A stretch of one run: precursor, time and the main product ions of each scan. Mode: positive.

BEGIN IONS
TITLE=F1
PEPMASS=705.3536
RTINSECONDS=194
129.1045 13
146.0650 11
174.0598 19
184.0714 12
186.1251 13
188.1041 24
198.0884 9
204.1341 33
216.0969 29
284.1563 9
288.0987 51
289.1032 13
317.2199 48
318.2188 16
326.1127 10
343.1393 25
345.1227 24
361.1541 25
371.1347 71
389.1484 59
390.1527 27
406.1579 9
418.2617 17
484.2179 18
502.2220 12
503.2205 10
703.3012 12
705.3572 100
END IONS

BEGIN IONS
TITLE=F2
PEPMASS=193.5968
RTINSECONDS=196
79.0565 6
97.0705 7
100.9909 6
107.0784 5
117.0785 8
118.0695 16
123.0099 6
128.0530 72
129.0549 13
131.1012 5
132.0451 19
133.1036 19
135.0473 13
144.0510 9
145.0662 7
145.1076 5
146.0634 100
157.0137 10
170.0818 7
174.9861 8
179.1478 6
186.9328 6
END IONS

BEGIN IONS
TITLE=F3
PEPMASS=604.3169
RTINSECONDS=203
150.0945 30
152.0743 8
162.0910 12
180.1018 24
198.1124 18
206.1184 100
207.1193 9
216.1220 14
236.1112 20
275.1738 26
277.1935 8
293.1520 12
295.1647 9
313.1789 17
331.1790 14
349.1955 9
359.1811 8
366.2162 14
384.2269 19
425.2355 8
442.2649 14
520.2797 36
521.2833 13
532.2803 10
550.2873 36
551.2902 12
586.3137 10
604.3193 23
END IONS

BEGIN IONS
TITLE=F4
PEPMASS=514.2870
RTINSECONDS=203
113.1205 5
120.0835 13
123.0601 5
136.0759 5
149.0618 6
154.0858 8
157.0989 5
175.0772 7
175.1197 9
206.1185 100
207.1222 14
217.0969 4
220.1346 7
223.1395 4
236.1238 5
255.1419 8
260.1264 18
260.1645 4
261.1283 5
265.1554 5
277.1545 9
277.1912 40
278.1387 34
294.2135 4
295.2196 7
496.2737 10
497.2766 5
514.2869 11
END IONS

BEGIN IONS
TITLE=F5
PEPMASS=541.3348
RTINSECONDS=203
112.1177 13
129.1413 24
136.0821 7
146.0640 9
147.0798 6
151.0773 6
163.0833 7
169.0956 7
182.0844 8
191.0701 100
192.0755 12
227.1071 6
239.0854 6
248.1293 19
249.1320 8
265.1563 8
267.0979 6
277.1876 11
279.1652 7
283.1681 7
295.1663 10
319.2014 7
360.2211 9
362.2506 7
377.2485 33
394.2767 6
524.3115 9
541.3306 52
END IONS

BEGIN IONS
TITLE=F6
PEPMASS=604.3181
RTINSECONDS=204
150.0934 39
162.0939 14
180.1025 32
198.1117 16
206.1174 100
207.1250 9
216.1256 10
234.1319 10
236.1148 19
263.1791 10
275.1749 27
276.1748 11
277.1888 10
288.2096 14
289.1904 9
313.1717 10
366.2159 15
384.2264 26
425.2429 13
442.2737 14
454.2680 36
455.2724 14
520.2771 51
521.2800 16
532.2764 14
550.2911 17
551.2941 20
604.3207 28
END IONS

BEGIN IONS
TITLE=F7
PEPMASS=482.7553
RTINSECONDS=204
86.1018 7
120.0890 8
129.1069 5
136.0774 11
147.1125 4
156.0797 6
157.1105 4
158.0967 4
159.0927 4
175.1194 10
185.1631 5
187.0838 6
187.1452 100
188.1527 13
211.1449 10
215.1410 54
216.1418 13
223.1070 4
225.0765 11
226.1381 6
239.1400 4
251.1244 6
253.1444 7
321.1552 7
408.1849 6
425.2086 18
480.2100 5
481.1877 5
END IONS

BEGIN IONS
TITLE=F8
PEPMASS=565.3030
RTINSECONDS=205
86.1008 13
120.0719 6
129.1051 7
136.0773 6
157.0972 8
171.1180 9
199.1810 100
200.1853 15
207.1041 6
213.0880 7
226.1212 8
227.1751 50
228.1745 9
272.1240 10
276.1585 8
279.1288 8
284.1986 8
355.2643 7
357.1732 6
377.1913 6
385.2413 6
387.1896 8
405.1907 7
416.2437 6
498.2883 7
499.2676 6
519.2399 9
563.2277 7
END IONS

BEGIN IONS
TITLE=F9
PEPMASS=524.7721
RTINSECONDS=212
102.0602 20
116.0722 7
120.0855 13
129.0696 8
129.1053 100
157.0983 67
158.0939 7
175.1218 43
181.0640 7
185.1659 7
201.1254 8
209.0953 7
211.1417 9
229.1163 8
261.1597 10
271.1761 14
286.1414 15
288.2045 19
341.1094 14
359.1190 12
362.1661 10
412.1803 14
413.1737 7
435.2716 53
436.2723 24
437.2763 8
440.1736 8
523.2503 11
END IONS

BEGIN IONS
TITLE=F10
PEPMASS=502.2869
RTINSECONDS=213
86.1021 8
107.0513 7
110.0760 11
115.0936 9
120.0862 8
130.0673 7
130.0884 16
136.0793 8
137.0612 16
149.0661 9
173.0936 10
177.0652 7
187.1492 8
206.1175 13
213.1271 7
235.1432 11
236.1297 100
237.1360 12
244.1675 8
245.1566 7
250.1498 7
253.0875 7
306.2176 7
391.1576 6
423.3376 8
446.1400 8
500.2707 7
502.2924 40
END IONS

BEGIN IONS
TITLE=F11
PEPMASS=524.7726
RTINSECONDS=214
84.0507 13
102.0572 8
112.0913 7
116.0717 6
120.0799 8
129.1055 100
130.0899 8
156.0795 15
157.0986 33
171.1467 6
175.1218 18
185.1652 7
201.1300 8
215.1392 6
226.0831 12
230.0784 8
277.1540 8
286.1336 7
288.1983 6
297.1396 7
329.1443 7
341.1078 11
359.1242 6
395.1519 9
412.1862 8
435.2682 26
436.2708 6
523.2573 11
END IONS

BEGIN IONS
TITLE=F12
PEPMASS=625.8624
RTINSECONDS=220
116.0737 24
147.1156 7
183.0653 9
213.1312 8
222.0970 48
253.1895 10
263.1376 83
264.1429 22
322.1591 8
335.1780 72
336.1786 15
363.1758 100
364.1637 9
365.1873 12
376.2242 11
429.2147 12
489.2007 8
510.2451 64
511.2563 9
530.3036 10
537.2355 8
557.2639 9
568.2161 13
584.3463 13
622.0275 46
623.0268 82
623.3535 14
624.0284 14
END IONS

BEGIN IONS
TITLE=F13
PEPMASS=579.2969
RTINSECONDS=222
110.0752 16
116.0723 9
121.0870 7
130.0887 9
145.1001 7
159.0827 8
166.0833 8
175.1203 8
176.0927 100
177.0504 10
177.0988 9
187.1474 8
199.1100 8
203.1041 8
206.1117 9
213.1064 10
215.1457 7
236.1265 8
246.1549 8
253.1542 7
263.1396 37
267.1618 7
289.1727 38
290.1729 8
299.1555 10
317.1675 23
323.0836 8
357.1201 9
END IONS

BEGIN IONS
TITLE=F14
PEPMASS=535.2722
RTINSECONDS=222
86.0637 4
86.1025 7
110.0747 5
112.0809 5
116.0738 52
120.0843 35
121.0872 7
130.0865 7
132.0688 54
133.0705 9
134.0739 4
166.0543 4
175.1174 4
225.1623 18
227.1423 6
243.1641 7
245.1480 100
246.1514 10
253.1563 9
254.1569 3
263.1025 4
263.1373 45
264.1411 12
273.1402 18
274.1556 4
319.0922 4
532.2232 4
533.2292 4
END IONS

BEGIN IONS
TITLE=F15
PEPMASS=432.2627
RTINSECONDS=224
86.1012 26
120.0839 13
129.1045 21
130.0899 25
136.0773 100
137.0635 10
137.0832 13
147.1152 45
169.1005 9
187.1085 24
195.0917 12
199.1823 15
215.1038 84
216.1228 41
242.1869 10
249.1619 49
251.1690 10
260.1966 74
279.0954 53
280.0977 12
311.2024 9
328.1884 39
329.1913 12
373.2773 24
378.1624 45
379.1784 12
392.1854 22
430.2334 10
END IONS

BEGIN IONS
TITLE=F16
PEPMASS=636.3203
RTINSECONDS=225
116.0743 21
120.0867 11
143.1210 10
180.0996 13
215.1421 19
229.0971 16
263.1373 100
264.1401 10
265.1530 10
279.1411 10
295.1668 15
297.1502 11
313.1732 12
323.1597 20
331.1822 20
346.1938 24
349.1975 21
359.1771 18
362.1997 18
374.1984 32
377.1864 29
470.2316 16
506.2473 11
521.2654 11
524.2572 13
555.2673 14
585.2888 13
621.3105 29
END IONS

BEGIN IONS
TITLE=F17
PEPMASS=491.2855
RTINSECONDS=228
86.1024 6
108.0514 7
126.0602 10
130.0496 6
136.0775 7
138.0577 15
143.1206 13
145.0648 9
166.0515 100
167.0547 12
170.1206 10
177.0568 6
183.1492 8
187.1483 9
217.1095 7
245.1215 8
246.1346 8
258.1547 7
263.1327 9
269.1545 11
280.1287 6
295.1629 10
296.1685 9
303.1685 6
377.1783 10
488.2457 32
489.1592 7
489.2408 15
END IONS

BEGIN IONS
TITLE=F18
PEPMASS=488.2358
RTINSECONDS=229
108.0491 9
109.0551 3
120.0855 7
122.0639 15
126.0590 17
138.0573 36
148.0410 6
166.0516 100
167.0561 8
170.1180 8
211.1452 4
217.1313 8
251.1442 4
277.1541 5
295.1654 15
341.1682 4
488.2382 6
END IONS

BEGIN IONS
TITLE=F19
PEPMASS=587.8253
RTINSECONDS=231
86.1003 11
101.0765 5
110.0765 5
136.0831 4
147.1127 12
169.1328 6
180.1016 20
181.1064 4
187.1449 100
188.1463 12
197.1189 5
206.1228 4
213.0875 4
215.1376 21
216.1404 3
245.1273 5
260.1908 6
263.1328 6
304.1133 3
313.1638 4
319.1089 4
329.1794 4
333.2179 4
343.1307 4
344.1170 5
504.3293 5
585.3200 4
586.3193 5
END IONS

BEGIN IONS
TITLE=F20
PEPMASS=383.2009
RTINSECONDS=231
116.0756 14
120.0845 33
121.0888 11
126.0898 6
130.0519 7
135.1208 6
139.0816 6
180.1045 100
189.0558 6
191.1167 10
201.1284 11
206.0799 6
209.1041 7
214.0992 6
217.1089 6
224.0494 6
233.1093 5
237.1514 6
268.0553 6
276.1805 6
281.1470 6
285.1453 8
286.0441 7
303.1667 18
323.1486 10
381.1836 12
381.2345 7
383.2029 33
END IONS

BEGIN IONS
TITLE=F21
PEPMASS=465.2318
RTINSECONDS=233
84.0835 8
110.0624 6
120.0837 7
130.0909 6
132.0852 4
140.0796 5
143.1173 6
156.0831 4
201.1285 5
216.1446 4
217.1313 5
218.0458 8
218.0693 4
220.0998 4
223.1436 6
236.0611 9
254.0699 18
269.1787 4
272.0813 27
288.1609 5
327.1246 5
341.1072 4
343.1333 9
361.1397 25
377.1501 4
379.1500 17
380.1620 10
465.2337 100
END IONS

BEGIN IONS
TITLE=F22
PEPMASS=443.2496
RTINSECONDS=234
86.1029 5
100.0806 4
107.0535 23
130.1267 14
136.0777 5
180.1059 6
206.1191 100
207.1193 20
254.0663 5
278.1742 16
295.2024 21
296.2025 3
299.1411 3
317.1434 4
END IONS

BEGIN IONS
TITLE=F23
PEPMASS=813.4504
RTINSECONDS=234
159.1053 8
180.1005 8
229.1637 8
230.1150 9
242.1129 87
313.1487 100
314.1494 16
411.2585 13
426.2296 15
439.1675 11
465.2371 17
466.2373 8
467.2159 18
571.2983 8
575.2761 8
575.3259 41
576.3205 11
576.3398 13
589.3008 13
592.3024 39
593.3040 9
610.3134 21
611.3342 9
703.3947 19
709.0050 8
723.4279 10
765.1614 8
811.3047 9
END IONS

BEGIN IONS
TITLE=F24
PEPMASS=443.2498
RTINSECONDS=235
107.0531 10
120.0819 4
130.1262 21
137.0630 84
138.0661 5
151.0772 4
179.0710 22
206.1186 100
207.1227 11
250.1425 76
251.1474 8
253.1564 4
267.1687 30
268.1696 3
277.1924 4
278.1718 16
279.1766 3
295.2006 15
299.1374 7
317.1483 3
END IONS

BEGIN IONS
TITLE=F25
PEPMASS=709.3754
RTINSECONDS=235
86.1018 5
137.0319 4
177.0538 7
180.1001 4
181.1071 5
183.1102 4
229.1505 4
243.1327 5
248.1412 5
250.1449 14
265.1262 4
267.1350 4
267.1705 36
268.1743 12
371.1599 5
391.1941 4
398.1926 4
399.2039 5
415.2281 5
443.2152 12
444.2180 7
467.2181 4
513.3050 5
531.3284 4
572.2980 5
692.3535 5
693.3495 4
709.3781 100
END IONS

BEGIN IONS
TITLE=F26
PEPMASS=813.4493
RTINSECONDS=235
114.0588 7
180.1008 11
229.1561 9
242.1191 17
279.1310 6
303.1662 7
313.1492 30
314.1541 8
371.1614 20
392.2119 6
428.2227 6
465.2389 28
466.2446 6
467.2134 100
468.2164 16
522.2020 7
559.2020 9
560.2048 6
575.2067 13
575.3384 18
576.2039 10
577.2111 6
589.2961 19
592.3090 7
709.2719 5
723.3839 7
804.4450 11
811.3679 10
END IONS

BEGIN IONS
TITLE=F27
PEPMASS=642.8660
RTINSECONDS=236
86.1005 13
136.0782 19
184.1076 30
187.1445 17
195.0733 24
197.1248 12
199.1089 21
212.1032 90
215.1393 32
251.1129 14
272.1723 33
277.1248 11
278.1093 13
295.1386 82
296.1241 26
312.1942 13
313.1493 48
314.1514 17
378.1978 11
390.2105 21
391.1931 20
408.2227 100
409.2137 48
426.2291 38
585.8416 14
589.2988 29
590.3055 13
642.8652 24
END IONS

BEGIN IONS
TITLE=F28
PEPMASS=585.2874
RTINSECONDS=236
108.0472 3
116.0737 5
120.0824 8
122.0649 9
126.0572 5
138.0574 14
166.0513 100
167.0535 10
180.1071 3
233.1653 3
251.1378 10
263.1407 3
277.1552 5
295.1665 22
296.1705 6
323.1538 4
541.2648 6
583.3843 4
585.2912 14
END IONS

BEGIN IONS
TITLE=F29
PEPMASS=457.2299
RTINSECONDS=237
98.0651 5
107.0538 11
110.0724 5
120.0835 3
121.0872 3
125.1083 4
126.0951 17
134.0610 5
144.1064 14
149.0623 4
166.0877 5
180.1036 9
186.1340 3
199.1458 3
206.1183 100
207.1187 7
218.1739 4
229.1548 5
259.1219 4
267.0597 4
291.1705 6
292.1512 12
293.1635 3
309.1779 22
310.1830 4
313.1024 4
END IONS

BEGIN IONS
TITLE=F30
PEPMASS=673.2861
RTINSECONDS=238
116.0731 3
173.1299 17
177.0561 5
180.1051 4
217.1357 4
245.1284 3
267.1671 3
343.1646 34
344.1713 100
345.1753 21
468.2524 3
469.2538 28
470.2615 9
548.2084 22
549.2078 11
550.2067 4
673.2888 60
END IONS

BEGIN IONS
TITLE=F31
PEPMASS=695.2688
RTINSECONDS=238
129.0669 5
137.0671 6
153.0578 7
180.1014 11
182.0791 6
183.1139 6
185.1268 7
262.1345 9
263.1396 25
267.1168 6
303.1685 6
309.1927 6
324.2249 6
343.1653 11
344.1702 22
351.2070 6
357.1698 7
359.1031 6
389.2006 8
393.1122 9
405.0993 24
406.1154 6
454.2501 6
570.1860 100
571.1860 17
572.1855 8
693.2627 8
695.2705 96
END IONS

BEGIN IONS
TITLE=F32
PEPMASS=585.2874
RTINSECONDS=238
108.0476 9
116.0729 5
119.0534 7
120.0819 14
122.0619 7
124.0441 5
130.0530 6
130.0947 6
138.0601 10
139.0615 6
145.1011 5
148.0399 5
166.0514 100
175.0426 6
180.1016 12
183.1065 4
251.1366 6
252.1351 4
255.1210 6
277.1483 6
293.1566 5
295.1228 6
295.1643 19
296.1648 7
379.1653 5
541.2598 12
583.3866 10
585.2876 28
END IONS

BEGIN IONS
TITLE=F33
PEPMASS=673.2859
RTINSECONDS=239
120.0840 13
128.0798 9
173.1321 40
180.1035 29
181.0488 9
201.1246 16
202.0831 8
209.1147 8
211.1440 12
213.1236 10
239.1373 9
245.0895 8
249.1626 8
303.1680 9
322.1732 10
343.1637 44
344.1709 59
346.1815 19
359.1561 12
385.1355 8
403.2063 9
468.2601 9
469.2566 32
470.2612 10
548.2077 15
549.1974 14
553.3102 11
673.2908 100
END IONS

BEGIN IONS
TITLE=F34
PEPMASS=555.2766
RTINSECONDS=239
116.0740 8
120.0837 9
136.0412 100
137.0446 8
148.0069 11
159.0912 4
168.0847 4
180.1041 9
181.1032 4
187.1461 7
206.1172 5
215.1398 6
221.1234 9
229.1557 4
249.1232 7
263.1316 6
264.1729 4
265.1513 13
266.1597 5
269.1888 4
275.1742 4
285.0974 6
296.2080 4
396.1865 5
511.2505 12
512.2544 4
536.2621 4
537.2632 4
END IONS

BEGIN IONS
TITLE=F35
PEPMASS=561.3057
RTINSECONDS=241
120.0843 100
141.1100 13
159.0970 13
175.1176 12
180.1021 26
207.1154 59
208.1129 18
217.1027 14
235.1081 70
242.1487 16
262.1173 12
263.1403 23
264.1394 11
274.1191 79
282.1799 20
289.1496 17
292.1284 74
293.1378 12
300.1447 16
303.1761 15
338.1666 15
342.2119 24
411.1983 56
412.2012 12
439.2093 13
515.3190 24
559.3182 14
561.3016 22
END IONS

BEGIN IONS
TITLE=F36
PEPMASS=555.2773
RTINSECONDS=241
119.0891 8
136.0423 100
136.0806 7
137.0439 14
144.1072 8
148.0081 14
180.1000 21
185.1630 8
199.1036 8
221.1289 14
239.1461 7
249.1259 7
262.1212 8
263.1400 9
265.1306 11
265.1570 10
266.1561 7
271.0750 7
288.1359 7
303.1640 8
308.1179 8
343.2141 8
444.1611 7
511.2516 19
512.2634 7
553.3086 8
553.3367 8
555.2789 13
END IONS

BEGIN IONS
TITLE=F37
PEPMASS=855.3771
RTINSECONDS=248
137.0624 9
153.0546 9
177.0497 7
180.1024 8
208.0655 8
236.1289 16
253.1571 7
323.0888 26
324.0958 11
337.9890 7
359.1095 8
363.2172 7
369.1864 8
439.1831 16
465.1977 13
466.2057 7
467.2328 10
470.1438 10
511.2909 8
575.2448 18
576.2462 11
584.2976 14
603.2330 100
604.2336 32
605.2454 13
827.0822 9
852.3271 8
855.3820 10
END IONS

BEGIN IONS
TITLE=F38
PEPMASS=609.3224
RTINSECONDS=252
136.0789 13
180.1044 18
201.1235 13
223.1258 15
263.1352 15
268.1409 9
277.1874 16
299.1388 17
299.1769 15
306.1469 9
343.1703 18
344.1684 28
345.1875 11
359.1563 57
360.1601 10
394.2178 13
440.2554 13
458.2616 15
459.2657 9
464.2122 11
465.2216 14
466.2296 100
467.2374 80
468.2396 41
469.2461 11
591.3128 31
592.3061 11
607.3338 11
END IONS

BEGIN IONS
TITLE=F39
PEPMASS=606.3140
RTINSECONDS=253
86.1013 3
107.0528 4
112.1169 3
120.0862 4
206.1185 100
207.1202 19
222.1111 4
236.0945 5
236.1266 7
277.1895 58
278.1940 13
293.1860 7
299.1347 4
343.1661 4
344.1691 3
358.1449 5
359.1577 21
360.1633 4
425.2385 4
440.2530 54
441.2515 19
442.2574 6
458.2615 41
459.2692 10
466.2298 17
467.2388 11
468.2453 5
606.3208 6
END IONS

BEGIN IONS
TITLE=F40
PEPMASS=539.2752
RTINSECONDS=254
129.1058 16
147.1156 9
148.0065 77
157.1340 5
180.1018 14
181.0960 8
248.1728 39
249.1780 10
276.1693 31
277.1752 8
293.1531 5
318.1427 5
413.2609 7
483.3474 7
484.2472 27
485.2524 10
498.3384 6
501.3636 18
502.2598 31
502.3607 10
503.2621 10
519.3766 23
520.2690 28
520.3859 15
521.2759 12
536.2816 5
537.3345 11
537.3895 100
END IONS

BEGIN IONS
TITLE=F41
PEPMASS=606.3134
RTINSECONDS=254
107.0533 6
120.0831 4
180.1059 4
205.1320 3
206.1185 100
207.1215 17
220.1324 5
222.1104 3
236.1267 7
277.1900 52
278.1956 11
293.1862 8
299.1439 3
359.1587 12
424.2575 3
440.2515 47
441.2481 18
442.2636 7
458.2636 35
459.2669 9
466.2364 5
565.2625 3
606.3130 5
END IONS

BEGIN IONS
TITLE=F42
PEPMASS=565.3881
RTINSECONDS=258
110.0731 7
116.0699 11
120.0845 13
126.0228 8
136.0772 8
144.0849 11
156.0772 8
159.0910 9
160.1207 8
177.0627 12
180.1028 25
187.1477 14
193.1043 7
217.1397 7
225.1110 9
229.1273 7
247.0994 7
279.1469 7
282.1212 8
330.1824 7
331.1323 8
335.0763 9
363.2106 7
369.1866 7
379.1306 7
463.1937 7
563.3546 25
565.3880 100
END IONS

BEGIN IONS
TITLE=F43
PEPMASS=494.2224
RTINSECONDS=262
107.0527 7
116.0778 8
120.0863 34
121.0883 10
123.0441 7
134.1013 8
136.0847 8
138.0948 7
162.0732 7
173.1398 8
180.1076 11
184.0752 100
186.1154 8
197.1375 8
199.1516 7
202.0853 69
213.1280 7
225.1299 9
234.0760 8
263.1353 7
313.1495 8
325.1431 14
351.1808 8
355.0768 14
370.1423 7
477.1183 12
492.3462 7
494.2204 27
END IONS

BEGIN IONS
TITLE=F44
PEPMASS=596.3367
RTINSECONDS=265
166.0863 8
180.1030 8
227.1145 4
301.1599 3
303.1711 3
343.1621 17
344.1708 54
345.1783 100
346.1814 30
468.2479 70
469.2523 55
470.2605 48
471.2649 22
472.2664 5
593.3291 44
594.3361 47
596.3376 4
END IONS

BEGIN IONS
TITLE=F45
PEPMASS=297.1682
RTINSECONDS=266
96.0838 26
107.0525 22
108.0568 7
110.0642 14
121.0911 7
124.0804 31
125.0917 7
126.0954 18
134.0990 11
136.0789 10
164.0738 33
166.0911 8
179.0958 9
180.1025 9
181.0992 7
199.9917 8
211.1233 29
212.1320 10
225.1353 19
226.1446 8
239.1593 7
269.1292 17
270.1371 21
271.1078 7
271.1426 13
283.1433 8
285.1604 100
286.1617 15
END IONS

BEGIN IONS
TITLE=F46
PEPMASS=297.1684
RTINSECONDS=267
96.0858 8
106.0702 5
110.0640 24
121.0886 6
124.0800 49
125.0887 9
126.0957 27
136.0783 14
164.0715 30
165.0802 6
179.0930 8
180.1014 19
204.0962 5
211.1213 22
212.1322 15
213.1355 7
224.1240 6
225.1361 20
226.1434 18
269.1273 10
270.1360 15
271.1414 17
272.1410 5
283.1450 11
284.1472 13
285.1587 100
286.1608 22
295.1819 5
END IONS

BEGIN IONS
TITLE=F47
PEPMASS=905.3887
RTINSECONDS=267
86.1021 2
155.0913 1
177.0501 3
191.0667 2
209.0842 3
263.1396 3
267.1748 2
298.2183 2
307.1260 2
325.1122 2
342.2102 2
353.2471 2
372.2594 2
374.2412 2
413.3165 1
439.3282 3
447.2749 2
482.2364 2
591.2985 2
593.3312 11
594.3289 7
595.3249 2
631.2742 2
645.5386 2
692.2125 2
741.7862 2
903.3829 4
905.3929 100
END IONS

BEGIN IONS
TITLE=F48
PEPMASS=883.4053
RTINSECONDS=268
137.0646 4
180.1044 5
250.1430 5
267.1688 5
291.0704 3
293.1470 4
294.1495 4
315.1311 10
316.1286 4
323.0900 33
324.0919 9
347.1555 4
422.1566 8
439.1819 33
440.1900 8
493.1891 11
494.1920 5
589.2537 19
590.2557 10
591.2539 3
591.3169 5
593.3336 8
594.3499 3
615.2383 4
617.2477 100
618.2551 34
619.2529 9
620.2639 4
END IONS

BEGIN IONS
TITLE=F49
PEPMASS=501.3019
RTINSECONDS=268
86.1015 8
98.1019 29
116.0735 25
120.0847 10
132.0815 13
134.0990 24
137.0629 3
161.1331 4
165.0909 4
166.0890 4
180.1045 5
187.1540 4
213.1307 3
215.1727 3
217.1708 69
218.1741 10
228.0475 12
229.1532 7
230.1565 5
245.1635 100
246.1686 13
273.1589 42
274.1620 7
275.1640 5
295.0702 3
315.1388 3
369.0606 4
END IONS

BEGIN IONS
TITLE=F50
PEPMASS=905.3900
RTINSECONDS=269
187.0805 5
242.1514 4
304.1704 4
305.1872 4
345.1772 4
353.1026 7
353.2501 4
371.2585 5
392.1242 4
416.2427 4
453.3355 4
477.2083 4
482.2269 5
507.1202 5
573.2651 4
574.2413 10
575.1922 5
579.3073 6
591.2692 4
591.3128 9
592.3193 4
593.3340 12
594.3324 7
595.3404 4
596.3362 4
631.7262 4
903.3881 11
905.3947 100
END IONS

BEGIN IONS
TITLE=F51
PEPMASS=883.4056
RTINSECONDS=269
180.1053 6
213.1231 9
214.1523 8
227.1747 6
315.1330 13
323.0885 30
324.0966 13
387.0781 7
410.1865 6
417.2008 6
437.1681 9
439.1897 20
440.1884 8
446.2287 6
482.2238 6
487.2104 6
493.1967 12
506.1724 8
507.2334 6
551.1914 6
554.2421 15
555.2910 7
589.2560 18
591.3088 6
593.2979 7
615.2300 13
617.2453 100
618.2534 28
END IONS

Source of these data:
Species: Mus musculus
Instrument: maXis 4G
Preparation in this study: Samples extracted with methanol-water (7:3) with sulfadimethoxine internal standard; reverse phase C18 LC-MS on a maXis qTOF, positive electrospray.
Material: feces
Treatment: phenylalanocholic, leucocholic and tyrosocholic acid gavage
Time: time point 2
Extract: methanol-water (7:3)
Study: Bile acids gavage experiment
Repository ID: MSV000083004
